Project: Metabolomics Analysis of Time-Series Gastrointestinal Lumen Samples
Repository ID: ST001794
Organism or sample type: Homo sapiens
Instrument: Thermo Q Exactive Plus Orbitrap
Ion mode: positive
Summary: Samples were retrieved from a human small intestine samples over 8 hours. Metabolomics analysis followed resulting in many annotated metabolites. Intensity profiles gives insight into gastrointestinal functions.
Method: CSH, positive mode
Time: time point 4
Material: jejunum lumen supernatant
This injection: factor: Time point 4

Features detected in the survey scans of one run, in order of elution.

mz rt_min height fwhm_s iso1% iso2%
374.1312 0.39 2.9e5 2 - -
165.0554 0.39 2.8e5 2 - -
166.0540 0.39 2.8e5 2 - -
500.3071 0.39 2.7e5 2 - -
419.1170 0.39 2.4e5 2 - -
335.0964 0.39 2.4e5 2 - -
317.0672 0.39 2.2e5 2 - -
145.0502 0.39 2.1e5 2 - -
147.0447 0.39 2.0e5 2 - -
263.0758 0.39 2.0e5 2 - -
163.0397 0.39 1.7e5 2 - -
167.0902 0.39 1.6e5 5 - -
265.0245 0.39 1.5e5 2 - -
337.1120 0.39 1.5e5 2 - -
123.0445 0.39 1.1e5 2 - -
127.0395 0.39 1.1e5 2 - -
214.1547 0.39 1.1e5 3 - -
302.1415 0.39 1.1e5 7 - -
412.2113 0.40 7.7e5 2 17 -
138.0556 0.40 7.2e5 3 - -
180.0874 0.40 6.9e5 2 - -
136.0624 0.40 5.7e5 4 - -
347.0965 0.40 4.8e5 2 - -
345.0808 0.40 4.6e5 2 - -
198.0982 0.40 4.2e5 2 - -
160.0975 0.40 4.1e5 3 - -
277.0911 0.40 3.7e5 2 - -
415.1014 0.40 3.6e5 3 - -
233.0644 0.40 3.3e5 2 - -
355.1021 0.40 3.2e5 3 - -
325.0910 0.40 3.1e5 2 - -
275.0862 0.40 2.5e5 2 - -
494.2956 0.40 2.5e5 3 - -
350.2556 0.40 2.1e5 5 - -
299.0751 0.40 2.0e5 2 - -
277.1015 0.40 1.9e5 2 - -
305.0862 0.40 1.8e5 2 - -
413.0856 0.40 1.8e5 2 - -
392.1334 0.40 1.8e5 2 - -
269.1146 0.40 1.7e5 4 - -
319.1014 0.40 1.7e5 2 - -
463.1593 0.40 1.7e5 2 - -
539.1917 0.40 1.6e5 1 - -
315.0701 0.40 1.4e5 1 - -
245.0757 0.40 1.4e5 2 - -
425.1434 0.40 1.2e5 2 - -
287.0751 0.41 6.6e5 2 - -
409.1852 0.41 6.3e5 2 - -
413.2021 0.41 5.7e5 2 - -
449.1802 0.41 5.0e5 2 - -
275.1115 0.41 4.9e5 2 - -
296.1707 0.41 4.2e5 2 - -
266.0761 0.41 4.2e5 1 - -
385.1334 0.41 4.2e5 1 - -
246.0962 0.41 3.9e5 2 - -
301.0908 0.41 3.7e5 2 - -
259.0803 0.41 3.2e5 2 - -
247.0800 0.41 3.0e5 2 - -
245.0647 0.41 2.2e5 2 - -
371.1690 0.41 2.1e5 2 - -
187.1084 0.41 2.0e5 2 - -
369.1176 0.41 1.8e5 3 - -
439.1595 0.41 1.7e5 2 - -
302.3068 0.41 1.7e5 3 - -
295.0807 0.41 1.5e5 2 - -
329.0858 0.41 1.5e5 2 - -
283.0803 0.41 1.1e5 2 - -
276.2002 0.41 1.0e5 3 - -
226.9524 0.41 6.5e5 1 - -
220.1201 0.41 5.4e5 2 - -
261.0593 0.41 5.2e5 4 - -
146.0930 0.41 4.8e5 2 - -
326.1700 0.41 4.1e5 1 - -
204.1241 0.41 3.7e5 2 - -
261.1321 0.41 3.6e5 1 - -
218.1524 0.41 3.1e5 2 - -
267.1328 0.41 3.1e5 3 - -
231.0851 0.41 3.0e5 2 - -
150.1132 0.41 2.8e5 2 - -
301.1206 0.41 2.5e5 1 - -
171.1136 0.41 2.2e5 1 - -
157.0979 0.41 2.2e5 1 - -
199.1086 0.41 2.1e5 1 - -
268.1646 0.41 2.1e5 2 - -
253.1173 0.41 2.0e5 2 - -
344.2296 0.41 1.9e5 4 - -
388.2559 0.41 1.7e5 4 - -
213.1246 0.41 1.6e5 2 - -
432.2820 0.41 1.6e5 5 - -
287.1116 0.41 1.6e5 5 - -
241.1557 0.41 1.4e5 2 - -
234.1351 0.41 1.2e5 3 - -
425.1594 0.41 1.2e5 3 - -
476.3085 0.41 1.2e5 2 - -
152.0227 0.42 4.9e5 2 - -
168.1238 0.42 4.3e5 3 - -
256.1765 0.42 3.5e5 4 - -
212.1502 0.42 3.5e5 4 - -
185.1293 0.42 3.5e5 4 - -
134.1182 0.42 3.3e5 2 - -
300.2031 0.42 3.3e5 2 - -
261.1125 0.42 3.1e5 1 - -
192.1604 0.42 3.0e5 2 - -
233.0795 0.42 2.5e5 1 - -
153.0665 0.42 2.5e5 3 - -
269.1485 0.42 2.4e5 4 - -
196.0979 0.42 2.1e5 2 - -
123.0558 0.42 2.0e5 3 - -
210.1498 0.42 2.0e5 3 - -
196.1558 0.42 1.8e5 5 - -
240.1816 0.42 1.8e5 6 - -
208.0976 0.42 1.7e5 5 - -
152.0713 0.42 1.7e5 4 - -
138.0919 0.42 1.6e5 6 - -
230.1188 0.42 1.4e5 3 - -
196.1343 0.42 1.4e5 5 - -
224.1289 0.42 1.3e5 4 - -
266.1397 0.42 1.3e5 5 - -
265.1547 0.42 1.2e5 4 - -
309.1328 0.42 1.2e5 2 - -
310.1756 0.42 1.2e5 2 - -
255.1330 0.42 1.1e5 2 - -
267.1120 0.43 2.9e5 3 - -
179.1187 0.43 1.9e5 2 - -
244.0980 0.43 1.3e5 3 - -
200.0746 0.44 4.7e5 4 - -
249.1587 0.44 4.1e5 3 - -
190.1447 0.44 1.1e5 3 - -
538.2832 0.44 6.8e5 2 25 -
215.1261 0.44 5.8e5 2 - -
299.1270 0.44 4.8e5 2 - -
225.1108 0.44 3.9e5 3 - -
226.1425 0.44 3.4e5 3 - -
174.1496 0.44 2.8e5 3 - -
365.1220 0.44 2.5e5 5 - -
329.1591 0.44 2.3e5 2 - -
560.2663 0.44 2.1e5 3 - -
385.1970 0.44 1.8e5 2 - -
269.1378 0.44 1.5e5 4 - -
295.1167 0.44 1.3e5 3 - -
371.1487 0.44 1.3e5 2 - -
331.0804 0.44 1.2e5 2 - -
297.1326 0.44 1.2e5 2 - -
133.3294 0.44 1.1e5 2 - -
123.1173 0.45 7.5e5 3 - -
308.1870 0.45 7.3e5 3 19 -
217.1919 0.45 7.2e5 2 - -
210.1108 0.45 5.9e5 3 - -
355.1746 0.45 5.3e5 3 - -
340.2609 0.45 5.2e5 3 - -
399.2009 0.45 4.8e5 2 - -
203.1398 0.45 4.4e5 2 - -
347.2320 0.45 4.4e5 2 - -
155.1073 0.45 3.9e5 3 - -
496.3116 0.45 3.4e5 2 - -
397.1855 0.45 2.7e5 2 - -
239.1188 0.45 2.3e5 3 - -
577.3373 0.45 2.1e5 2 - -
475.3273 0.45 2.0e5 3 - -
238.2026 0.45 2.0e5 2 - -
210.1711 0.45 2.0e5 2 - -
563.3591 0.45 1.9e5 3 - -
411.2020 0.45 1.9e5 4 - -
579.3538 0.45 1.9e5 2 - -
311.2343 0.45 1.9e5 3 - -
341.1589 0.45 1.8e5 2 - -
302.1976 0.45 1.7e5 3 - -
228.1605 0.45 1.7e5 4 - -
243.1714 0.45 1.7e5 3 - -
271.1167 0.45 1.6e5 2 - -
290.1610 0.45 1.6e5 3 - -
475.2935 0.45 1.6e5 2 - -
289.1272 0.45 1.6e5 4 - -
393.1904 0.45 1.5e5 3 - -
269.1871 0.45 1.5e5 3 - -
299.1480 0.45 1.4e5 2 - -
593.3333 0.45 1.4e5 4 - -
168.1390 0.45 1.4e5 4 - -
272.2344 0.45 1.4e5 2 - -
439.2323 0.45 1.3e5 3 - -
491.2293 0.45 1.3e5 2 - -
272.1507 0.45 1.3e5 2 - -
565.3730 0.45 1.3e5 2 - -
492.2815 0.45 1.2e5 2 - -
305.1011 0.45 1.2e5 2 - -
222.1135 0.45 1.2e5 6 - -
581.3684 0.45 1.2e5 2 - -
253.1921 0.45 1.2e5 2 - -
318.1825 0.45 1.1e5 3 - -
331.1752 0.45 1.1e5 2 - -
316.2244 0.45 1.1e5 2 - -
326.1246 0.45 1.1e5 2 - -
209.1295 0.45 1.1e5 2 - -
625.1792 0.45 1.1e5 2 - -
343.1401 0.45 1.0e5 2 - -
214.1176 0.45 1.0e5 4 - -
306.2289 0.46 7.9e5 2 - -
170.1182 0.46 6.3e5 3 - -
235.1814 0.46 6.2e5 3 15 -
279.1716 0.46 6.1e5 3 - -
501.1024 0.46 5.7e5 2 - -
169.1230 0.46 5.6e5 3 - -
181.0728 0.46 5.6e5 4 - -
188.1289 0.46 5.1e5 3 - -
151.1124 0.46 3.9e5 3 - -
217.1553 0.46 3.8e5 2 - -
195.0886 0.46 3.7e5 3 - -
233.1868 0.46 3.6e5 2 - -
214.0309 0.46 3.6e5 5 - -
186.1496 0.46 3.5e5 3 - -
211.1450 0.46 3.4e5 2 - -
490.2659 0.46 3.0e5 2 - -
167.1073 0.46 2.9e5 3 - -
183.1024 0.46 2.8e5 3 - -
288.1819 0.46 2.8e5 3 - -
331.1874 0.46 2.5e5 4 - -
215.1397 0.46 2.5e5 3 - -
133.1017 0.46 2.5e5 3 - -
352.2342 0.46 2.3e5 4 - -
158.1183 0.46 2.3e5 4 - -
169.0865 0.46 2.2e5 4 - -
154.1233 0.46 2.2e5 3 - -
145.0767 0.46 1.9e5 2 - -
246.1710 0.46 1.9e5 3 - -
207.1391 0.46 1.9e5 4 - -
142.1233 0.46 1.8e5 4 - -
238.1429 0.46 1.8e5 2 - -
209.1655 0.46 1.8e5 2 - -
360.1667 0.46 1.8e5 5 - -
122.0969 0.46 1.7e5 4 - -
304.1769 0.46 1.7e5 7 - -
197.1292 0.46 1.5e5 4 - -
262.1661 0.46 1.5e5 2 - -
165.0918 0.46 1.4e5 3 - -
260.1505 0.46 1.4e5 3 - -
274.2025 0.46 1.4e5 4 - -
274.2136 0.46 1.4e5 2 - -
257.1871 0.46 1.4e5 3 - -
198.1286 0.46 1.3e5 2 - -
124.1126 0.46 1.3e5 3 - -
214.0647 0.46 1.3e5 7 - -
137.0967 0.46 1.2e5 3 - -
254.1758 0.46 1.2e5 5 - -
156.1026 0.46 1.2e5 2 - -
177.1029 0.46 1.1e5 3 - -
332.2082 0.46 1.1e5 4 - -
561.3408 0.46 1.1e5 5 - -
198.1497 0.47 5.3e5 4 - -
245.1870 0.47 4.2e5 2 - -
370.3079 0.47 2.9e5 2 - -
270.2188 0.47 2.7e5 3 - -
330.2290 0.47 2.6e5 3 - -
280.1758 0.47 2.3e5 3 - -
394.2458 0.47 2.0e5 4 - -
184.1340 0.47 2.0e5 4 - -
515.3182 0.47 1.8e5 3 - -
259.2029 0.47 1.6e5 3 - -
290.1975 0.47 1.6e5 3 - -
274.1662 0.47 1.6e5 3 - -
153.0916 0.47 1.6e5 3 - -
432.2611 0.47 1.5e5 2 - -
392.2298 0.47 1.3e5 6 - -
232.1554 0.47 1.3e5 3 - -
218.1398 0.47 1.2e5 4 - -
135.1173 0.47 1.2e5 4 - -
294.1923 0.47 1.2e5 3 - -
185.1179 0.47 1.2e5 2 - -
272.1868 0.47 1.1e5 5 - -
499.3224 0.47 7.1e5 2 - -
358.2715 0.47 5.4e5 2 - -
520.3324 0.47 5.0e5 2 - -
129.3306 0.47 4.2e5 2 - -
468.2837 0.47 3.9e5 2 - -
230.1761 0.47 3.9e5 6 - -
300.2183 0.47 3.5e5 3 - -
595.3501 0.47 3.2e5 3 - -
216.1603 0.47 3.0e5 4 - -
129.3337 0.47 2.8e5 2 - -
336.2394 0.47 2.7e5 2 - -
378.2501 0.47 1.9e5 2 - -
244.1554 0.47 1.9e5 4 - -
211.1340 0.47 1.6e5 5 - -
181.1230 0.47 1.5e5 4 - -
550.3427 0.47 1.3e5 3 - -
193.1231 0.47 1.2e5 3 - -
139.1123 0.47 1.1e5 3 - -
631.3994 0.47 1.1e5 3 - -
179.1072 0.47 1.1e5 3 - -
298.1296 0.47 1.1e5 4 - -
258.1713 0.47 1.1e5 5 - -
200.1653 0.48 7.3e5 2 - -
1021.5880 0.48 6.8e5 2 62 -
212.1657 0.48 6.2e5 2 - -
556.3325 0.48 4.4e5 2 - -
312.2183 0.48 4.2e5 3 - -
229.1446 0.48 4.0e5 3 - -
538.2526 0.48 3.5e5 2 - -
318.1925 0.48 3.3e5 4 - -
231.1712 0.48 3.3e5 3 - -
123.0809 0.48 2.8e5 5 - -
269.1760 0.48 2.6e5 1 - -
288.2184 0.48 2.5e5 3 - -
382.2455 0.48 2.2e5 2 - -
245.2234 0.48 2.1e5 2 - -
567.3481 0.48 2.0e5 2 - -
171.1022 0.48 2.0e5 2 - -
366.2501 0.48 1.9e5 2 - -
584.3457 0.48 1.8e5 2 - -
332.2444 0.48 1.8e5 2 - -
120.5715 0.48 1.6e5 2 - -
280.2646 0.48 1.5e5 4 - -
276.1819 0.48 1.3e5 3 - -
184.1704 0.48 1.1e5 4 - -
587.4110 0.48 1.1e5 2 - -
348.2032 0.48 1.1e5 3 - -
271.1552 0.49 5.7e5 3 - -
544.2703 0.49 5.0e5 3 34 -
320.2081 0.49 3.9e5 3 - -
149.0604 0.49 3.8e5 1 - -
125.0740 0.49 3.6e5 2 - -
216.1964 0.49 2.3e5 2 - -
125.0769 0.49 2.3e5 2 - -
346.2239 0.49 2.2e5 3 - -
348.2395 0.49 2.0e5 3 - -
248.1502 0.49 2.0e5 3 - -
1059.5357 0.49 1.8e5 2 - -
318.2290 0.49 1.8e5 3 - -
1044.5719 0.49 1.8e5 1 - -
478.3021 0.49 1.7e5 2 - -
434.2765 0.49 1.5e5 4 - -
211.0964 0.49 1.5e5 5 - -
292.1766 0.49 1.4e5 3 - -
360.2396 0.49 1.3e5 4 - -
420.2611 0.49 1.3e5 4 - -
374.2189 0.49 1.2e5 2 - -
228.1060 0.49 1.1e5 4 - -
1065.5517 0.49 1.1e5 2 - -
224.1865 0.50 7.3e5 2 - -
603.4065 0.50 7.2e5 2 - -
306.1923 0.50 7.2e5 3 21 -
236.1687 0.50 5.5e5 5 - -
504.3166 0.50 5.1e5 2 - -
333.1458 0.50 3.2e5 3 - -
514.3219 0.50 2.9e5 2 - -
315.1353 0.50 2.6e5 3 - -
227.1650 0.50 2.5e5 3 - -
347.1616 0.50 2.5e5 2 - -
346.2603 0.50 2.5e5 1 - -
311.1480 0.50 2.3e5 1 - -
376.2344 0.50 1.9e5 3 - -
186.2225 0.50 1.5e5 2 - -
316.2133 0.50 1.4e5 5 - -
390.2504 0.50 1.3e5 5 - -
225.1493 0.50 1.2e5 4 - -
418.2815 0.50 1.2e5 4 - -
255.1604 0.50 1.1e5 4 - -
398.2914 0.50 1.1e5 2 - -
267.1598 0.50 1.1e5 4 - -
180.1753 0.50 4.8e5 2 - -
144.9827 0.50 4.8e5 39 - -
362.2189 0.50 3.2e5 2 - -
353.2813 0.50 2.5e5 2 - -
214.0714 0.50 2.4e5 27 - -
164.1369 0.50 1.6e5 3 - -
344.2447 0.50 1.6e5 3 - -
260.1867 0.50 1.3e5 6 - -
163.1487 0.50 1.2e5 3 - -
337.2539 0.51 7.4e5 2 21 -
280.2283 0.51 7.1e5 2 - -
524.3712 0.51 6.2e5 2 - -
497.3607 0.51 5.4e5 2 - -
402.2867 0.51 4.5e5 2 - -
553.4238 0.51 4.5e5 2 - -
567.4393 0.51 4.5e5 2 - -
214.1809 0.51 3.8e5 3 - -
334.1874 0.51 3.8e5 3 - -
326.2339 0.51 2.7e5 2 - -
299.2341 0.51 2.7e5 2 - -
308.2082 0.51 2.5e5 3 - -
120.8364 0.51 2.3e5 1 - -
276.1453 0.51 1.9e5 2 - -
539.4080 0.51 1.6e5 2 - -
504.2659 0.52 3.7e5 2 - -
273.1244 0.52 3.4e5 2 - -
350.2554 0.52 2.5e5 8 - -
245.1871 0.52 1.9e5 3 - -
242.1552 0.52 1.6e5 2 - -
324.2029 0.52 1.1e5 2 - -
348.2758 0.53 5.5e5 2 - -
510.2821 0.53 5.1e5 2 39 -
123.1173 0.53 3.5e5 3 - -
201.1129 0.53 3.0e5 3 - -
278.1611 0.53 3.0e5 2 - -
376.3075 0.53 1.8e5 3 - -
773.3064 0.53 1.8e5 2 - -
195.1388 0.53 1.5e5 3 - -
220.1338 0.53 1.1e5 2 - -
264.2333 0.53 7.9e5 2 16 -
364.2344 0.53 6.7e5 2 - -
233.1909 0.53 4.5e5 2 - -
